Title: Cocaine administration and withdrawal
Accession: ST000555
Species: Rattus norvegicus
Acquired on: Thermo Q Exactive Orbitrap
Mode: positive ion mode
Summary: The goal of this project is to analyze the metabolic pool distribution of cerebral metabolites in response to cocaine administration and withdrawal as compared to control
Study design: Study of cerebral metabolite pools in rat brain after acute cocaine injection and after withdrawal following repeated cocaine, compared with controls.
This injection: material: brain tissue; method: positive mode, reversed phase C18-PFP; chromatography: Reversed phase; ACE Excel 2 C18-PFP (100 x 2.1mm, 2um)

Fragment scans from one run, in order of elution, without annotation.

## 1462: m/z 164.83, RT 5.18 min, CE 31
117.99,1; 132.07,11; 132.97,100; 133.99,3;
150.95,1

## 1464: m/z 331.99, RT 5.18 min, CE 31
285.10,3; 287.15,1; 297.09,100; 299.12,5;
300.05,1; 313.11,6; 314.28,3; 315.09,4;
316.07,2; 317.22,1

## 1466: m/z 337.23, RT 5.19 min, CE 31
185.08,22; 263.29,71; 277.23,16; 291.12,28;
304.04,39; 305.03,79; 318.65,45; 319.34,100;
320.27,31; 337.05,18

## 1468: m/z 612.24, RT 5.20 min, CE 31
355.02,30; 356.05,33; 565.29,71; 566.37,24;
568.51,18; 579.04,40; 580.70,29; 593.34,26;
594.56,73; 595.25,100

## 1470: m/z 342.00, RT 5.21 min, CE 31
281.26,25; 282.21,20; 295.04,28; 297.08,35;
309.13,100; 310.19,23; 311.13,33; 323.18,82;
324.28,59; 325.04,93

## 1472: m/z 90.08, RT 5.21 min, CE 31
57.09,2; 58.24,3; 60.85,11; 61.92,62;
70.83,1; 72.02,100; 73.14,8; 90.12,5

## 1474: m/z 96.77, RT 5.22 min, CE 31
55.14,74; 67.13,18; 69.09,100; 79.13,58;
97.06,25

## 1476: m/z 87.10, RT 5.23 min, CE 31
55.15,100; 57.15,8; 59.16,1; 69.10,69;
87.10,3

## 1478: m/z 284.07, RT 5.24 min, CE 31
222.97,13; 236.95,20; 239.19,12; 247.22,17;
249.24,50; 251.12,42; 252.05,17; 265.26,100;
266.04,49; 267.11,30

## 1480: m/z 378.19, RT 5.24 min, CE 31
144.96,26; 216.61,18; 288.35,4; 289.04,30;
360.91,100

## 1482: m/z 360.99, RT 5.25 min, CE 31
310.34,13; 314.28,13; 315.68,13; 328.31,21;
330.56,13; 332.92,30; 334.44,25; 342.34,32;
343.08,20; 361.25,100

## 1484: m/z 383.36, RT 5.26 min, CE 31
293.27,12; 297.66,13; 300.23,20; 327.12,23;
327.89,17; 351.31,16; 352.84,18; 364.49,59;
365.45,19; 383.35,100

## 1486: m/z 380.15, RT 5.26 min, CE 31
145.06,10; 146.04,7; 216.37,4; 217.05,5;
217.85,7; 289.06,11; 290.00,21; 361.27,15;
361.99,100; 363.07,7

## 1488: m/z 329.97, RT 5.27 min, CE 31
201.06,38; 281.11,41; 283.08,64; 284.91,51;
287.23,77; 297.08,90; 298.85,52; 301.02,61;
311.12,97; 330.34,100

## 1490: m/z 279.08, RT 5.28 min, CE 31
149.06,24; 204.85,100

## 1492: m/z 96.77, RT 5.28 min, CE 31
55.27,100; 67.30,7; 68.23,16; 69.03,59;
79.09,35

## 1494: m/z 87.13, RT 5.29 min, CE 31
55.07,100; 57.12,8; 59.12,1; 69.11,69;
87.12,1

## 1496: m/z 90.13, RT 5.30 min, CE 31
56.96,2; 58.11,3; 60.45,4; 61.33,21;
61.99,49; 72.08,100; 73.17,6; 82.97,2;
90.14,3

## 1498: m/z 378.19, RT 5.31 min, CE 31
144.52,6; 145.16,17; 215.75,3; 216.70,13;
288.37,5; 289.01,29; 360.92,100

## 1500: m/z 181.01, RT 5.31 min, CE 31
116.09,7; 132.11,4; 133.14,72; 134.15,100;
135.11,23; 149.11,6; 161.00,3; 162.04,4;
163.05,9; 164.10,1

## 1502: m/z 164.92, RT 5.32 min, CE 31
117.99,2; 132.02,18; 132.98,100; 133.96,5;
146.04,1; 147.02,1; 150.88,2

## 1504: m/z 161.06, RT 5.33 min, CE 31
114.10,3; 115.20,2; 117.00,8; 118.09,3;
128.06,9; 129.02,100; 133.08,4; 142.04,4;
143.03,9; 144.14,5

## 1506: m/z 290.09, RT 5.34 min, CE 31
214.94,2; 228.02,2; 228.91,2; 243.22,3;
244.07,3; 255.09,2; 257.03,5; 258.03,2;
271.24,7; 273.02,100

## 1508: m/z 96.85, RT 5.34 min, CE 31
55.19,40; 68.63,44; 69.24,100; 79.13,67;
96.87,43

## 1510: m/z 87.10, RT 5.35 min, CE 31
55.14,100; 57.18,7; 59.14,2; 69.09,61;
87.15,2

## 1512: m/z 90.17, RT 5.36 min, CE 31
57.08,2; 58.11,2; 59.70,1; 60.86,6;
61.95,64; 72.06,100; 73.07,8; 90.17,7

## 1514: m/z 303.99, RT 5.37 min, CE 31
229.10,27; 243.16,20; 247.16,17; 256.97,30;
271.05,52; 272.05,23; 273.03,31; 285.13,67;
286.21,28; 286.94,100

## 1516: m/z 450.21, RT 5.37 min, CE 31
144.44,3; 145.14,19; 215.70,2; 216.79,13;
288.88,37; 337.19,1; 360.17,1; 361.01,7;
432.93,100

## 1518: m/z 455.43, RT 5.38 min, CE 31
380.43,10; 383.35,17; 418.49,13; 423.50,10;
432.27,12; 436.43,50; 437.07,100; 438.37,13;
446.85,13; 455.47,44

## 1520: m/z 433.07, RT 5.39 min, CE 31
144.94,100; 192.35,36; 288.97,55; 360.95,48;
372.48,31; 373.20,34; 375.19,73; 400.26,58;
401.42,45; 413.00,34

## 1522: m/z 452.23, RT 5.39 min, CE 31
144.97,9; 146.05,5; 216.69,6; 217.69,5;
288.35,2; 288.99,11; 289.87,21; 361.79,5;
433.93,100; 435.06,8

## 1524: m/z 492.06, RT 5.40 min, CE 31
254.01,22; 427.04,16; 433.22,15; 445.17,21;
459.07,59; 461.19,13; 472.91,19; 474.00,100;
475.05,25; 482.59,21

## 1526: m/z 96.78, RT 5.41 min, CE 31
55.10,36; 69.15,100; 79.09,18

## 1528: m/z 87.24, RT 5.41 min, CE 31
55.10,100; 56.11,1; 57.04,7; 59.07,2;
69.07,59; 70.11,1; 87.13,2

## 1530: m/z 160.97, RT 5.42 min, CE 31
114.07,3; 115.14,2; 117.09,8; 119.19,2;
128.21,11; 129.03,100; 133.20,2; 142.16,6;
143.06,11; 144.22,2

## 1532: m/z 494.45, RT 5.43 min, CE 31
184.05,34; 430.67,1; 461.32,2; 476.34,100;
477.35,3; 482.37,2

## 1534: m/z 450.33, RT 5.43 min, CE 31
144.52,4; 145.15,15; 216.00,3; 216.74,10;
288.39,5; 289.10,30; 360.92,8; 432.93,100

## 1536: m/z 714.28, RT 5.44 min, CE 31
473.11,46; 528.30,16; 528.93,100; 573.55,6;
584.24,12; 584.96,58; 669.34,1; 681.35,2;
695.53,1; 696.46,2

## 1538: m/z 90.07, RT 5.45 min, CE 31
57.12,1; 58.13,6; 60.25,2; 61.42,18;
62.09,31; 72.07,100; 73.20,7

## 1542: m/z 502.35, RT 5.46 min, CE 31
287.34,1; 359.29,4; 361.31,7; 440.34,2;
441.27,2; 458.28,2; 459.33,1; 483.51,2;
485.06,100

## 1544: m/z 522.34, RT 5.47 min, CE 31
216.01,3; 216.84,11; 288.95,45; 360.25,2;
361.04,11; 391.25,2; 432.26,3; 433.07,8;
503.39,5; 504.95,100

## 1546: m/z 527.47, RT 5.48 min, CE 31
290.22,10; 327.25,20; 455.45,21; 456.34,13;
481.08,44; 482.21,8; 492.79,10; 495.10,9;
509.03,100; 527.45,40

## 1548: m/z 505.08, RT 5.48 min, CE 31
338.38,33; 349.12,51; 360.15,30; 364.88,31;
461.12,35; 473.15,100; 485.11,57; 486.81,46;
487.60,82; 505.42,38

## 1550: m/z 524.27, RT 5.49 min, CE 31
216.87,7; 217.76,4; 288.96,24; 289.97,22;
360.88,5; 361.91,8; 433.99,7; 505.34,16;
506.04,100; 507.01,5

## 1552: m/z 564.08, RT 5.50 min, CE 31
323.62,28; 425.49,28; 477.52,39; 491.39,37;
530.53,73; 531.56,36; 537.10,26; 545.43,100;
546.45,42; 547.19,35

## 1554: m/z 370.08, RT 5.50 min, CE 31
135.24,17; 161.15,33; 233.30,17; 243.24,42;
257.27,23; 259.31,21; 261.20,36; 287.42,16;
337.17,25; 353.17,100

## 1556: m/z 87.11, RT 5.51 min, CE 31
55.06,100; 57.13,11; 59.08,1; 69.14,47;
87.09,2

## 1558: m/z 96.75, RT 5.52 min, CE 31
55.08,100; 67.10,12; 68.25,17; 69.11,63;
79.40,25; 96.76,17

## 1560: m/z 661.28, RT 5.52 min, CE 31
520.46,100; 586.41,3; 587.59,1; 600.23,1;
629.63,1; 643.32,32

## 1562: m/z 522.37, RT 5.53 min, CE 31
177.13,2; 184.07,34; 215.79,3; 216.68,11;
288.19,6; 288.96,31; 361.01,8; 432.86,7;
503.96,7; 504.86,100

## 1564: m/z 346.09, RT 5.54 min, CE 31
285.08,4; 302.97,1; 311.30,21; 313.05,10;
314.29,1; 315.20,1; 327.27,3; 329.05,100

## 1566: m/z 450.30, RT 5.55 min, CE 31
144.42,3; 145.10,14; 216.79,13; 288.87,37;
361.13,10; 417.34,9; 418.29,4; 431.29,6;
432.37,16; 433.01,100

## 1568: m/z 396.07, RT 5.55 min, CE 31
153.15,21; 264.88,14; 269.32,9; 287.27,40;
361.21,11; 363.25,10; 364.24,7; 377.38,8;
378.43,13; 379.25,100

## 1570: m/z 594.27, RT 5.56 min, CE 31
215.86,4; 216.83,12; 288.29,7; 288.97,57;
360.21,5; 360.95,19; 432.83,23; 503.90,2;
504.91,14; 577.01,100

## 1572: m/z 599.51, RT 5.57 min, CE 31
236.76,6; 290.15,23; 291.97,6; 366.05,7;
549.08,13; 567.54,12; 580.50,15; 581.13,100;
582.45,7; 599.59,48

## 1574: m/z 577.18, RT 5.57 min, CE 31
237.27,33; 239.19,28; 313.09,30; 520.27,81;
537.13,31; 544.46,100; 545.47,47; 546.24,38;
559.69,65; 577.40,92

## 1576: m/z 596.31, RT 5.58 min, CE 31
288.90,37; 289.95,27; 361.01,8; 361.84,13;
432.91,11; 434.01,12; 504.99,8; 505.95,11;
577.21,42; 578.09,100

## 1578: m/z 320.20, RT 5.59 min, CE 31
121.11,15; 149.08,19; 161.14,29; 175.26,27;
187.17,14; 189.13,29; 201.25,17; 211.15,25;
285.29,17; 303.31,100

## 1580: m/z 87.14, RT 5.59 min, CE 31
55.07,100; 57.15,8; 59.04,2; 69.06,63

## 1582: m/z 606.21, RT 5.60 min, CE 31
311.40,15; 335.30,12; 555.14,24; 556.31,20;
571.37,64; 573.43,27; 586.67,14; 587.37,68;
588.20,77; 589.40,100
